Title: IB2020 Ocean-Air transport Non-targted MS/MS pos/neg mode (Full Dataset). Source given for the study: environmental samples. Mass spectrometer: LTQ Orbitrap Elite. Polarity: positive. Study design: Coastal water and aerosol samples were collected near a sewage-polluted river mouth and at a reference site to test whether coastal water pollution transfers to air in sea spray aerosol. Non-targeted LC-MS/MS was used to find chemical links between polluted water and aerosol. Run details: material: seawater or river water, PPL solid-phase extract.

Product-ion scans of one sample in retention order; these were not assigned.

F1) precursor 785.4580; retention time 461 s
#Ion m/z;abundance (%)
184.0720;5
689.4114;8
690.4166;6
707.4252;19
708.4258;15
725.4337;56
726.4366;37
767.4409;12
768.4436;7
785.4546;100

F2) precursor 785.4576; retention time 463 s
#Ion m/z;abundance (%)
141.9773;6
184.0718;13
236.1474;6
237.1505;6
529.3486;10
689.4017;15
707.4198;31
725.4316;89
767.4272;15
785.4583;100

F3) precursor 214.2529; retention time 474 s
#Ion m/z;abundance (%)
211.0532;1
214.2518;100

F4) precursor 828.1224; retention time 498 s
#Ion m/z;abundance (%)
104.1068;5
184.0724;22
346.1859;8
386.2150;5
395.2192;5
466.2785;16
536.3193;100
538.3331;35
572.2921;8
664.2238;4

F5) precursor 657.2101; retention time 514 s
#Ion m/z;abundance (%)
184.0727;14
281.0981;28
295.1140;24
299.1082;13
367.1342;15
381.1506;37
385.1462;24
467.1855;22
471.1813;17
529.2954;100

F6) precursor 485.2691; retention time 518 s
#Ion m/z;abundance (%)
139.0150;23
213.0516;9
285.2415;100
286.2448;16
405.2386;4

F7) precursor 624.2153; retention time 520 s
#Ion m/z;abundance (%)
62.0597;6
155.0095;12
184.0725;15
245.2250;11
263.2358;29
299.2576;8
306.2779;10
324.2877;6
337.2722;100
355.2827;23

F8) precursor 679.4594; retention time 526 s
#Ion m/z;abundance (%)
104.1064;1
152.0216;1
163.0750;1
184.0726;11
185.0756;2
345.2820;1
348.1367;1
451.2823;1
501.6976;1
679.4576;100

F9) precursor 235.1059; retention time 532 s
#Ion m/z;abundance (%)
111.0532;21
151.0385;57
152.0418;2
235.1055;100

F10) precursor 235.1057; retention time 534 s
#Ion m/z;abundance (%)
111.0531;17
151.0385;46
235.1054;100

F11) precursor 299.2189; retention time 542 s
#Ion m/z;abundance (%)
239.1785;2
263.1780;2
281.1906;3
299.2203;100

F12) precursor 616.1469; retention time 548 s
#Ion m/z;abundance (%)
104.1065;23
132.1018;10
184.0723;23
232.9675;6
266.2100;8
309.2403;21
482.3600;13
500.3717;33
518.3803;100
580.3333;12

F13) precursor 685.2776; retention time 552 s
#Ion m/z;abundance (%)
184.0724;8
357.2243;5
557.3696;100
641.3635;12

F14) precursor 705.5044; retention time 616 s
#Ion m/z;abundance (%)
184.0728;23
235.0343;13
279.0594;27
323.0847;10
355.2807;62
399.3066;60
429.3175;10
435.2475;20
457.3481;10
705.5021;100

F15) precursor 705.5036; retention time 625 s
#Ion m/z;abundance (%)
184.0727;31
235.0331;12
279.0590;32
323.0850;12
355.2804;55
399.3065;58
429.3178;11
435.2462;21
453.2167;11
705.5012;100

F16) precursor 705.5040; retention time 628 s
#Ion m/z;abundance (%)
184.0727;27
235.0339;16
279.0596;35
323.0858;14
355.2808;61
399.3067;61
429.3178;12
435.2471;24
457.3483;12
705.5022;100

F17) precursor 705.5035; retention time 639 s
#Ion m/z;abundance (%)
184.0727;16
235.0332;18
279.0593;33
323.0852;16
327.0770;12
355.2803;61
399.3063;60
435.2463;22
453.2175;19
705.5001;100

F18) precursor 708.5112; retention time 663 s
#Ion m/z;abundance (%)
152.0235;8
184.0725;9
227.1995;44
356.2834;8
401.3080;8
454.2173;8
495.2631;86
551.3240;100
607.3869;26
643.7140;8

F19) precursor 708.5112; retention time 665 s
#Ion m/z;abundance (%)
227.1998;15
439.2019;8
495.2635;94
551.3258;100
607.3874;35

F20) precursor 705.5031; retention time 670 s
#Ion m/z;abundance (%)
235.0332;18
279.0588;29
323.0857;10
327.0761;16
355.2800;72
399.3062;54
435.2456;26
453.2168;21
579.3551;14
705.4974;100

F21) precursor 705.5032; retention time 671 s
#Ion m/z;abundance (%)
235.0336;18
279.0593;28
323.0852;10
327.0763;13
355.2804;72
399.3063;55
435.2464;26
453.2177;16
579.3556;11
705.4977;100

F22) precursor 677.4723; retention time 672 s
#Ion m/z;abundance (%)
146.9812;15
279.0591;19
323.2544;17
341.2649;82
385.2910;92
386.2946;8
403.2203;8
421.2307;27
465.2571;13
677.4694;100

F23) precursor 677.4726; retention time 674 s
#Ion m/z;abundance (%)
146.9809;14
279.0591;21
323.2538;19
341.2644;87
385.2904;93
386.2940;12
403.2186;11
421.2303;28
465.2570;14
677.4684;100

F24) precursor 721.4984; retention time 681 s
#Ion m/z;abundance (%)
279.0589;23
323.0846;50
323.2542;24
341.2647;36
367.2791;20
385.2903;90
397.2717;19
421.2302;16
429.3163;73
721.4937;100

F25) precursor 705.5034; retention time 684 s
#Ion m/z;abundance (%)
235.0333;18
279.0592;33
323.0853;16
355.2801;64
399.3061;62
400.3100;12
429.3172;12
435.2463;26
457.3463;12
705.4963;100

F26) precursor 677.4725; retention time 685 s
#Ion m/z;abundance (%)
146.9812;11
279.0592;19
323.2539;21
341.2647;64
385.2907;100
386.2931;8
403.2213;9
421.2304;20
465.2563;15
677.4673;94

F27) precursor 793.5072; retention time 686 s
#Ion m/z;abundance (%)
279.0587;51
323.0851;60
355.2802;11
367.1111;26
399.3057;63
443.3320;52
479.2717;11
481.2743;25
487.3578;24
793.5126;100

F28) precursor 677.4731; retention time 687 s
#Ion m/z;abundance (%)
146.9809;12
279.0592;22
323.2542;22
341.2645;59
385.2905;100
403.2195;9
421.2301;20
447.2457;8
465.2561;16
677.4679;98

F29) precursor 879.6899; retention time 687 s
#Ion m/z;abundance (%)
171.9251;1
199.0568;1
252.8102;1
323.0864;1
451.9481;1
458.3976;1
651.4654;1
679.5068;2
680.5068;1
879.6852;100

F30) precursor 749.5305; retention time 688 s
#Ion m/z;abundance (%)
235.0333;20
279.0592;57
323.0849;56
355.2801;45
367.1108;20
399.3064;99
435.2469;17
443.3325;59
479.2719;21
749.5266;100
